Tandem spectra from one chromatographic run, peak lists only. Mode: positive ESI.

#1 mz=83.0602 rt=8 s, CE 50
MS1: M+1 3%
42.0338 999
83.0603 235

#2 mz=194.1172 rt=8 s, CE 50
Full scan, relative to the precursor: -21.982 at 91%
58.0651 329
107.0495 356
135.0440 999
194.1177 575

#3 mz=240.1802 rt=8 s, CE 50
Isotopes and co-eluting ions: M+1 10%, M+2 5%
51.5340 999
87.4317 919
107.4099 979
158.6932 974

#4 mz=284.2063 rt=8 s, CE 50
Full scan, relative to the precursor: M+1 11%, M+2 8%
76.0381 895
114.0703 999
189.2813 885

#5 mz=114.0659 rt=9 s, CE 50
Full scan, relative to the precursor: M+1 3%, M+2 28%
44.0495 827
87.0068 117
114.0662 999

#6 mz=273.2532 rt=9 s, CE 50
167.0730 441
180.0805 999
187.1267 244
253.0042 247

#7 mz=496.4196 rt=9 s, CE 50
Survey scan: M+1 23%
58.7262 774
66.6269 879
86.6966 788
93.7116 732
152.8558 809
191.6734 701
262.8729 999

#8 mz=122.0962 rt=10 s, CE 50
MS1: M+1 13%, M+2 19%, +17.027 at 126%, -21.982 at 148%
66.6609 52
74.1316 53
91.4431 54
122.0964 999

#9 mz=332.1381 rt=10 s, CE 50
58.0650 361
91.0541 999
240.2682 229

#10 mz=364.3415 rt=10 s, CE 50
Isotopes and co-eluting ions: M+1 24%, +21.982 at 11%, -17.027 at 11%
114.6891 993
151.0973 999

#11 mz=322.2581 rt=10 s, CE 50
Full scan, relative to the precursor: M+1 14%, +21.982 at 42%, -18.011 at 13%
69.8922 999
71.0528 844
109.2598 943
178.5910 885
210.6278 994
215.2708 889

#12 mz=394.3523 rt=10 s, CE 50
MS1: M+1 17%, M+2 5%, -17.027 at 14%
134.0963 776
140.8747 662
323.2576 740
394.3482 999

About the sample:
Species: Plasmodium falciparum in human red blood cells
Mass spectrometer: Thermo Orbitrap Exploris 240
Sample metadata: material: red blood cells; dose: 41 µM; time: 8 h; strain: PfD7-GFP; health: infected; chromatography: HILIC; Atlantis Premier BEH Z-HILIC (100 x 2.1mm, 1.7um)
Project: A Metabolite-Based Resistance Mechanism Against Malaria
